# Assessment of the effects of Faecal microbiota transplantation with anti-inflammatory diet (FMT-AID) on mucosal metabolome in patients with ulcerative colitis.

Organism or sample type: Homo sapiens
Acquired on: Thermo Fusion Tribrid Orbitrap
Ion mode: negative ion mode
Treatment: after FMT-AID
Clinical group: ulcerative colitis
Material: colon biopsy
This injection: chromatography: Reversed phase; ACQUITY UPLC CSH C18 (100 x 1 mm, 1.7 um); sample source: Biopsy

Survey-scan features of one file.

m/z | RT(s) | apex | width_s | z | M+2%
105.0623 | 569 | 3.5e4 | 12 | - | -
451.2453 | 569 | 2.3e4 | 12 | - | -
105.0634 | 569 | 1.7e4 | 11 | - | -
105.3130 | 569 | 1.6e4 | 9 | - | -
358.2132 | 569 | 1.5e4 | 9 | - | -
472.2214 | 569 | 1.3e4 | 9 | - | -
394.8905 | 569 | 1.1e4 | 12 | - | -
256.1920 | 571 | 4.8e4 | 7 | - | -
91.0051 | 571 | 4.5e4 | 59 | - | -
421.2704 | 571 | 4.3e4 | 11 | - | -
422.5538 | 571 | 3.0e4 | 7 | - | -
311.1860 | 571 | 1.9e4 | 12 | - | -
420.3296 | 571 | 1.7e4 | 9 | - | -
452.9234 | 571 | 1.1e4 | 12 | - | -
116.9309 | 571 | 1.0e4 | 16 | - | -
450.2614 | 571 | 9.8e3 | 16 | - | -
115.9228 | 571 | 8.5e3 | 20 | - | -
413.2228 | 573 | 4.1e4 | 14 | - | -
315.1815 | 573 | 3.5e4 | 7 | - | -
687.4248 | 573 | 2.8e4 | 16 | - | -
130.9464 | 573 | 1.1e4 | 12 | - | -
673.4088 | 573 | 9.8e3 | 12 | - | -
377.1584 | 574 | 8.2e4 | 7 | - | -
221.1547 | 574 | 7.7e4 | 7 | - | -
420.2704 | 574 | 7.4e4 | 11 | - | -
700.4372 | 574 | 6.1e4 | 16 | 1 | -
684.4235 | 574 | 6.0e4 | 5 | - | -
227.1290 | 574 | 5.6e4 | 14 | - | -
255.0795 | 574 | 3.7e4 | 7 | - | -
714.4531 | 574 | 2.5e4 | 16 | 1 | -
220.1469 | 574 | 2.4e4 | 7 | - | -
420.2794 | 574 | 2.1e4 | 12 | - | -
331.1918 | 574 | 1.8e4 | 18 | - | -
439.2469 | 574 | 1.5e4 | 16 | - | -
478.2553 | 574 | 9.3e3 | 9 | - | -
329.1527 | 576 | 5.1e4 | 7 | - | -
210.0772 | 576 | 4.9e4 | 7 | - | -
397.2596 | 576 | 4.2e4 | 16 | - | -
355.1764 | 576 | 4.1e4 | 7 | - | -
195.1391 | 576 | 3.0e4 | 7 | - | -
504.2020 | 576 | 2.9e4 | 14 | - | -
337.1660 | 576 | 2.5e4 | 9 | - | -
356.1718 | 576 | 1.6e4 | 7 | - | -
130.9286 | 576 | 1.4e4 | 34 | - | -
315.1967 | 578 | 6.4e4 | 7 | - | -
401.1946 | 578 | 5.1e4 | 7 | - | -
377.2335 | 578 | 3.8e4 | 12 | - | -
90.9940 | 578 | 3.1e4 | 34 | - | -
244.1378 | 578 | 3.1e4 | 7 | - | -
636.3497 | 578 | 2.4e4 | 27 | - | -
447.1660 | 578 | 2.2e4 | 9 | - | -
338.2340 | 578 | 1.7e4 | 11 | - | -
279.1603 | 578 | 1.6e4 | 12 | - | -
392.2082 | 578 | 1.5e4 | 57 | - | -
287.1865 | 578 | 1.4e4 | 12 | - | -
462.2991 | 578 | 1.3e4 | 16 | - | -
233.0573 | 578 | 8.8e3 | 9 | - | -
169.1233 | 580 | 5.9e4 | 7 | - | -
355.2491 | 580 | 3.2e4 | 16 | - | -
307.1917 | 580 | 3.1e4 | 9 | - | -
287.2230 | 580 | 2.6e4 | 37 | - | -
325.2020 | 580 | 2.5e4 | 11 | - | -
130.9411 | 580 | 1.2e4 | 52 | - | -
271.0726 | 580 | 9.8e3 | 16 | - | -
380.1598 | 580 | 9.4e3 | 11 | - | -
330.8991 | 580 | 8.5e3 | 14 | - | -
91.0131 | 581 | 3.4e4 | 80 | - | -
218.9635 | 581 | 3.1e4 | 14 | - | -
702.4858 | 581 | 2.6e4 | 11 | - | -
172.9579 | 581 | 2.6e4 | 21 | - | -
255.1603 | 581 | 2.3e4 | 14 | - | -
307.1551 | 581 | 1.7e4 | 21 | - | -
130.9609 | 581 | 1.0e4 | 34 | - | -
115.9346 | 581 | 8.4e3 | 32 | - | -
227.1653 | 583 | 7.7e4 | 7 | - | -
413.2175 | 583 | 6.0e4 | 5 | - | -
231.1603 | 583 | 6.0e4 | 12 | - | -
425.3023 | 583 | 5.5e4 | 11 | 1 | -
346.1775 | 583 | 5.1e4 | 7 | - | -
343.1399 | 583 | 4.7e4 | 9 | - | -
179.0713 | 583 | 3.8e4 | 11 | - | -
399.2026 | 583 | 3.0e4 | 7 | - | -
247.1705 | 583 | 2.2e4 | 11 | - | -
295.1556 | 583 | 1.8e4 | 12 | - | -
326.2339 | 583 | 1.6e4 | 7 | - | -
411.2753 | 583 | 1.4e4 | 7 | - | -
394.1752 | 583 | 1.1e4 | 34 | - | -
297.1710 | 583 | 1.1e4 | 12 | - | -
338.1433 | 583 | 9.8e3 | 7 | - | -
506.3253 | 585 | 7.2e4 | 27 | 1 | -
357.2648 | 585 | 4.0e4 | 9 | - | -
450.2992 | 585 | 3.0e4 | 28 | - | -
229.1810 | 585 | 2.3e4 | 9 | - | -
173.1183 | 585 | 1.8e4 | 30 | - | -
283.2434 | 585 | 1.6e4 | 18 | - | -
112.9990 | 585 | 1.3e4 | 64 | - | -
329.1970 | 585 | 1.2e4 | 11 | - | -
435.1497 | 587 | 5.3e4 | 7 | - | -
213.1496 | 587 | 5.2e4 | 13 | - | -
387.1945 | 587 | 3.0e4 | 9 | - | -
349.2022 | 589 | 3.7e4 | 11 | - | -
197.1183 | 589 | 1.5e4 | 7 | - | -
194.9058 | 589 | 1.3e4 | 36 | - | -
201.1133 | 589 | 1.1e4 | 12 | - | -
184.9159 | 589 | 9.5e3 | 27 | - | -
616.2848 | 590 | 1.2e4 | 12 | - | -
426.2168 | 592 | 1.0e5 | 7 | - | -
359.2228 | 592 | 6.4e4 | 9 | 1 | -
464.3019 | 592 | 5.8e4 | 7 | - | -
173.5382 | 592 | 5.6e4 | 23 | - | -
222.0772 | 592 | 5.0e4 | 7 | - | -
311.1859 | 592 | 3.2e4 | 9 | - | -
249.1134 | 592 | 2.9e4 | 12 | - | -
381.2648 | 592 | 2.9e4 | 21 | - | -
193.0999 | 592 | 2.2e4 | 32 | - | -
371.2205 | 594 | 9.5e4 | 18 | 1 | -
433.1910 | 594 | 6.9e4 | 20 | 1 | -
257.1759 | 594 | 6.4e4 | 7 | - | -
241.1447 | 594 | 5.6e4 | 11 | - | -
451.1636 | 594 | 5.5e4 | 21 | 1 | 35
469.3648 | 594 | 3.4e4 | 7 | - | -
432.1611 | 594 | 2.3e4 | 21 | - | -
717.4379 | 594 | 2.2e4 | 16 | - | -
329.2397 | 594 | 1.9e4 | 21 | - | -
269.1761 | 594 | 1.8e4 | 14 | - | -
130.9286 | 594 | 1.4e4 | 16 | - | -
501.1785 | 594 | 1.3e4 | 14 | - | -
363.2100 | 594 | 1.1e4 | 7 | - | -
403.2104 | 596 | 4.2e4 | 9 | - | -
490.1664 | 596 | 4.1e4 | 21 | 1 | -
678.4856 | 596 | 4.0e4 | 20 | 1 | -
374.3277 | 596 | 4.0e4 | 7 | - | -
313.0787 | 596 | 2.8e4 | 7 | - | -
349.2384 | 596 | 2.2e4 | 23 | - | -
439.2078 | 596 | 2.0e4 | 20 | - | -
404.1612 | 596 | 1.6e4 | 18 | - | -
607.4737 | 596 | 1.5e4 | 11 | - | -
281.1759 | 596 | 1.5e4 | 16 | - | -
325.1954 | 596 | 1.5e4 | 27 | - | -
303.1742 | 596 | 1.4e4 | 14 | - | -
448.1559 | 596 | 1.2e4 | 14 | - | -
183.0299 | 596 | 9.8e3 | 18 | - | -
548.2973 | 598 | 8.7e4 | 23 | 1 | -
201.1496 | 598 | 6.4e4 | 7 | - | -
401.1490 | 598 | 4.4e4 | 7 | - | -
343.2127 | 598 | 3.8e4 | 9 | - | -
337.1331 | 598 | 3.8e4 | 9 | - | -
376.9854 | 598 | 2.4e4 | 7 | - | -
238.0722 | 598 | 2.1e4 | 7 | - | -
213.0153 | 598 | 1.1e4 | 25 | - | -
243.1967 | 599 | 6.3e4 | 11 | - | -
334.0909 | 599 | 5.4e4 | 7 | - | -
361.2383 | 599 | 5.0e4 | 14 | - | -
472.2456 | 599 | 2.6e4 | 48 | - | -
300.2546 | 599 | 2.5e4 | 11 | - | -
488.3147 | 599 | 2.0e4 | 20 | - | -
303.2433 | 599 | 1.7e4 | 12 | - | -
195.1391 | 599 | 1.2e4 | 12 | - | -
265.1810 | 599 | 1.1e4 | 7 | - | -
242.1763 | 599 | 9.1e3 | 34 | - | -
328.7641 | 601 | 9.6e4 | 7 | - | -
403.1584 | 601 | 9.1e4 | 21 | - | -
309.2073 | 601 | 8.7e4 | 9 | - | -
574.4228 | 601 | 4.3e4 | 21 | 1 | -
462.2980 | 601 | 2.1e4 | 7 | - | -
690.3966 | 601 | 2.0e4 | 16 | - | -
450.2707 | 601 | 1.2e4 | 11 | - | -
313.2386 | 603 | 1.0e5 | 14 | 1 | -
337.2386 | 603 | 5.2e4 | 30 | - | -
380.2809 | 603 | 4.8e4 | 7 | - | -
435.2965 | 603 | 3.3e4 | 11 | - | -
302.6337 | 603 | 2.1e4 | 53 | - | -
157.0869 | 603 | 2.0e4 | 57 | - | -
666.3961 | 603 | 2.0e4 | 9 | - | -
339.2099 | 603 | 1.9e4 | 25 | - | -
255.2331 | 603 | 1.7e4 | 14 | - | -
240.1323 | 603 | 1.3e4 | 16 | - | -
199.0976 | 603 | 1.1e4 | 116 | - | -
239.1654 | 605 | 6.1e4 | 7 | - | -
264.0879 | 605 | 4.6e4 | 7 | - | -
361.2423 | 605 | 4.3e4 | 9 | - | -
363.2543 | 605 | 2.7e4 | 18 | - | -
534.3568 | 605 | 1.6e4 | 23 | - | -
215.1289 | 605 | 1.5e4 | 9 | - | -
491.2764 | 606 | 8.5e4 | 7 | - | -
271.1917 | 606 | 6.9e4 | 7 | - | -
393.2648 | 606 | 5.1e4 | 7 | - | -
367.1916 | 606 | 4.7e4 | 9 | - | -
347.1995 | 606 | 4.1e4 | 9 | - | -
283.1917 | 606 | 2.5e4 | 21 | - | -
253.0831 | 606 | 2.1e4 | 7 | - | -
540.3306 | 606 | 1.8e4 | 50 | - | -
660.3691 | 606 | 1.6e4 | 16 | - | -
130.9287 | 606 | 1.4e4 | 9 | - | -
123.0086 | 606 | 9.6e3 | 21 | - | -
140.0352 | 606 | 8.5e3 | 14 | - | -
391.2703 | 608 | 8.5e4 | 9 | - | -
247.1705 | 608 | 8.3e4 | 7 | - | -
379.1571 | 608 | 8.1e4 | 32 | - | -
239.0675 | 608 | 3.2e4 | 7 | - | -
280.2364 | 608 | 2.1e4 | 20 | - | -
750.5279 | 608 | 2.1e4 | 50 | - | -
325.2384 | 608 | 1.5e4 | 21 | - | -
307.1914 | 608 | 1.5e4 | 11 | - | -
165.0192 | 608 | 1.1e4 | 21 | - | -
645.3398 | 610 | 8.4e4 | 9 | - | -
389.2369 | 610 | 6.2e4 | 14 | - | -
448.3071 | 610 | 5.1e4 | 9 | - | -
520.3775 | 610 | 2.9e4 | 52 | - | -
257.2124 | 610 | 2.6e4 | 12 | - | -
471.2593 | 610 | 1.9e4 | 9 | - | -
255.1967 | 610 | 1.5e4 | 36 | - | -
424.1561 | 610 | 1.1e4 | 11 | - | -
596.2929 | 610 | 8.6e3 | 16 | - | -
402.3590 | 612 | 7.5e4 | 9 | - | -
668.4569 | 612 | 3.8e4 | 30 | - | -
427.1639 | 612 | 3.0e4 | 18 | - | -
466.1665 | 612 | 2.9e4 | 20 | - | -
377.2101 | 612 | 2.8e4 | 9 | - | -
470.3489 | 612 | 2.1e4 | 9 | - | -
429.1591 | 612 | 1.4e4 | 12 | - | -
397.2259 | 612 | 1.4e4 | 37 | - | -
414.3226 | 612 | 1.4e4 | 9 | - | -
503.2977 | 612 | 1.2e4 | 25 | - | -
471.2422 | 614 | 8.5e4 | 68 | - | -
315.1967 | 614 | 7.9e4 | 9 | - | -
620.2927 | 614 | 3.3e4 | 89 | - | -
371.1996 | 614 | 3.2e4 | 11 | - | -
314.1680 | 614 | 2.6e4 | 91 | - | -
599.5008 | 614 | 2.5e4 | 30 | 1 | -
408.1611 | 614 | 2.1e4 | 20 | - | -
573.4851 | 614 | 1.8e4 | 30 | - | -
325.1958 | 614 | 1.8e4 | 23 | - | -
389.2100 | 614 | 1.7e4 | 137 | - | -
568.4950 | 614 | 1.7e4 | 41 | - | -
714.5086 | 614 | 1.5e4 | 61 | - | -
495.2602 | 614 | 1.5e4 | 9 | - | -
325.1483 | 614 | 1.4e4 | 93 | - | -
531.2731 | 614 | 1.4e4 | 89 | - | -
557.2887 | 614 | 1.2e4 | 73 | - | -
367.2493 | 614 | 1.1e4 | 21 | - | -
266.0363 | 614 | 9.7e3 | 12 | - | -
467.3492 | 615 | 7.8e4 | 7 | - | -
509.2885 | 615 | 6.8e4 | 128 | 1 | -
580.4949 | 615 | 4.5e4 | 30 | 1 | -
437.2677 | 615 | 4.0e4 | 132 | - | -
229.1810 | 615 | 2.9e4 | 23 | - | -
407.1875 | 615 | 2.4e4 | 78 | - | -
365.1405 | 615 | 2.3e4 | 55 | - | -
537.3262 | 615 | 2.0e4 | 78 | - | -
739.5120 | 615 | 1.6e4 | 57 | - | -
380.1598 | 615 | 1.5e4 | 39 | - | -
325.2495 | 615 | 1.5e4 | 68 | - | -
311.2298 | 615 | 1.4e4 | 64 | - | -
100.9448 | 615 | 9.6e3 | 36 | - | -
594.3780 | 617 | 9.6e4 | 16 | 1 | -
597.3050 | 617 | 4.7e4 | 78 | - | -
477.2496 | 617 | 4.4e4 | 11 | - | -
831.5968 | 617 | 2.4e4 | 73 | 1 | -
515.3050 | 617 | 2.1e4 | 80 | - | -
327.1640 | 617 | 2.0e4 | 94 | - | -
187.9418 | 617 | 1.7e4 | 160 | - | -
743.5434 | 617 | 1.6e4 | 78 | - | -
356.9793 | 617 | 1.5e4 | 14 | - | -
585.5302 | 617 | 1.4e4 | 27 | - | -
574.4786 | 617 | 1.3e4 | 25 | - | -
369.1744 | 617 | 1.2e4 | 118 | - | -
856.6086 | 617 | 1.1e4 | 71 | - | -
666.4413 | 617 | 1.0e4 | 14 | - | -
114.9897 | 617 | 9.5e3 | 23 | - | -
405.2683 | 617 | 8.1e3 | 20 | - | -
231.9318 | 619 | 1.0e5 | 224 | - | -
619.2892 | 619 | 9.3e4 | 93 | - | -
383.2229 | 619 | 6.3e4 | 9 | - | -
415.2257 | 619 | 5.6e4 | 128 | - | -
393.1719 | 619 | 5.2e4 | 71 | - | -
305.2123 | 619 | 4.3e4 | 9 | - | -
788.5454 | 619 | 4.3e4 | 109 | - | -
165.0408 | 619 | 4.2e4 | 7 | - | -
377.2730 | 619 | 4.1e4 | 71 | - | -
385.1997 | 619 | 3.5e4 | 7 | - | -
328.1835 | 619 | 3.3e4 | 91 | - | -
323.1688 | 619 | 3.1e4 | 46 | - | -
328.1622 | 619 | 3.0e4 | 62 | - | -
325.1728 | 619 | 2.3e4 | 46 | - | -
511.3038 | 619 | 2.0e4 | 128 | - | -
155.0016 | 619 | 1.7e4 | 77 | - | -
311.1588 | 619 | 1.6e4 | 29 | - | -
402.2497 | 619 | 1.3e4 | 101 | - | -
724.5195 | 619 | 1.3e4 | 68 | - | -
526.3056 | 619 | 1.2e4 | 32 | - | -
148.9389 | 619 | 1.2e4 | 12 | - | -
182.0458 | 619 | 1.2e4 | 135 | - | -
304.9142 | 619 | 1.0e4 | 30 | - | -
112.9877 | 619 | 9.5e3 | 37 | - | -
258.9159 | 619 | 9.3e3 | 14 | - | -
522.2839 | 621 | 9.3e4 | 133 | 1 | -
241.1810 | 621 | 6.8e4 | 12 | - | -
453.2320 | 621 | 6.3e4 | 80 | - | -
285.2073 | 621 | 5.8e4 | 12 | - | -
829.5805 | 621 | 4.4e4 | 73 | - | -
572.4819 | 621 | 3.9e4 | 32 | - | -
738.5087 | 621 | 3.5e4 | 39 | - | -
484.2764 | 621 | 2.5e4 | 130 | - | -
129.9362 | 621 | 2.3e4 | 28 | - | -
669.4595 | 621 | 1.9e4 | 30 | - | -
496.2682 | 621 | 1.9e4 | 96 | - | -
621.3063 | 621 | 1.6e4 | 53 | - | -
369.2284 | 621 | 1.6e4 | 11 | - | -
885.5512 | 621 | 1.5e4 | 55 | - | -
299.1602 | 621 | 1.5e4 | 82 | - | -
130.9286 | 621 | 1.4e4 | 18 | - | -
566.3469 | 621 | 1.4e4 | 46 | - | -
294.1834 | 621 | 1.3e4 | 119 | - | -
589.3348 | 621 | 1.2e4 | 14 | - | -
569.2711 | 621 | 1.2e4 | 11 | - | -
333.1355 | 621 | 1.2e4 | 110 | - | -
339.1879 | 621 | 1.0e4 | 9 | - | -
855.5968 | 621 | 1.0e4 | 36 | - | -
438.2706 | 621 | 9.8e3 | 9 | - | -
559.3047 | 621 | 9.5e3 | 12 | - | -
291.1603 | 622 | 5.1e4 | 12 | - | -
830.5933 | 622 | 4.8e4 | 66 | - | -
341.1794 | 622 | 4.3e4 | 94 | - | -
339.2539 | 622 | 1.2e4 | 16 | - | -
187.0070 | 622 | 1.1e4 | 55 | - | -
138.0195 | 622 | 1.0e4 | 109 | - | -
295.2374 | 624 | 4.4e4 | 5 | - | -
408.3121 | 624 | 2.6e4 | 7 | - | -
339.2153 | 624 | 2.4e4 | 7 | - | -
536.2997 | 624 | 1.7e4 | 11 | - | -
305.1890 | 624 | 1.6e4 | 9 | - | -
207.1027 | 624 | 1.4e4 | 28 | - | -
325.2750 | 624 | 1.2e4 | 9 | - | -
328.6640 | 624 | 1.1e4 | 18 | - | -
331.2046 | 626 | 1.0e5 | 7 | - | -
376.1555 | 626 | 5.7e4 | 9 | - | -
341.2335 | 626 | 2.9e4 | 9 | - | -
267.1967 | 628 | 4.4e4 | 9 | - | -
355.2046 | 630 | 9.4e4 | 9 | - | -
357.2015 | 630 | 2.9e4 | 7 | - | -
449.1861 | 630 | 1.9e4 | 7 | - | -
311.2229 | 631 | 5.7e4 | 11 | - | -
378.2417 | 631 | 2.3e4 | 14 | - | -
743.4132 | 633 | 9.6e4 | 7 | 1 | -
243.1967 | 633 | 6.6e4 | 7 | - | -
309.1533 | 633 | 2.1e4 | 84 | - | -
283.2281 | 633 | 1.5e4 | 21 | - | -
145.9308 | 633 | 1.2e4 | 9 | - | -
425.3639 | 633 | 1.0e4 | 25 | - | -
293.1795 | 635 | 8.5e4 | 125 | - | -
407.2570 | 635 | 3.5e4 | 75 | 1 | -
358.1451 | 635 | 3.0e4 | 11 | - | -
315.1968 | 635 | 3.0e4 | 9 | - | -
392.2291 | 635 | 2.8e4 | 134 | - | -
409.2721 | 635 | 2.1e4 | 16 | - | -
429.1740 | 635 | 1.6e4 | 12 | - | -
245.0490 | 635 | 1.4e4 | 130 | - | -
295.1375 | 635 | 1.1e4 | 36 | - | -
130.9283 | 635 | 1.1e4 | 20 | - | -
775.5978 | 635 | 1.1e4 | 50 | - | -
477.1793 | 635 | 1.0e4 | 7 | - | -
790.5977 | 635 | 9.1e3 | 27 | - | -
438.2711 | 635 | 8.9e3 | 7 | - | -
499.3101 | 635 | 7.4e3 | 7 | - | -
305.1760 | 637 | 5.5e4 | 16 | - | -
653.3447 | 637 | 3.7e4 | 7 | - | -
303.2003 | 637 | 1.9e4 | 107 | - | -
800.5453 | 637 | 1.3e4 | 28 | - | -
285.2438 | 638 | 4.1e4 | 12 | - | -
372.3121 | 638 | 3.7e4 | 14 | - | -
355.3218 | 638 | 2.4e4 | 18 | - | -
550.3151 | 638 | 1.9e4 | 84 | - | -
608.5265 | 638 | 1.3e4 | 61 | - | -
397.2267 | 638 | 1.3e4 | 94 | - | -
828.5771 | 640 | 8.5e4 | 73 | - | -
852.5770 | 640 | 8.2e4 | 59 | 1 | -
360.1607 | 640 | 6.1e4 | 7 | - | -
459.2731 | 640 | 4.8e4 | 7 | - | -
416.3383 | 640 | 3.9e4 | 11 | - | -
353.2157 | 640 | 3.0e4 | 50 | - | -
353.2007 | 640 | 2.8e4 | 96 | - | -
311.1795 | 640 | 2.0e4 | 69 | - | -
503.2652 | 640 | 1.8e4 | 52 | - | -
329.2699 | 640 | 1.5e4 | 21 | - | -
439.2257 | 640 | 1.4e4 | 125 | - | -
138.0559 | 640 | 8.7e3 | 11 | - | -
297.1629 | 640 | 8.4e3 | 50 | - | -
401.2464 | 642 | 5.2e4 | 112 | - | -
750.5461 | 642 | 4.1e4 | 101 | - | -
766.5403 | 642 | 3.5e4 | 71 | 1 | -
742.5401 | 642 | 3.4e4 | 71 | - | -
606.3028 | 642 | 3.2e4 | 7 | - | -
313.2386 | 642 | 2.8e4 | 23 | - | -
542.3131 | 642 | 1.6e4 | 16 | - | -
416.2291 | 642 | 1.6e4 | 116 | - | -
455.2479 | 642 | 1.5e4 | 87 | - | -
405.2777 | 642 | 1.4e4 | 100 | - | -
376.2342 | 642 | 1.3e4 | 80 | - | -
321.2203 | 642 | 1.1e4 | 75 | - | -
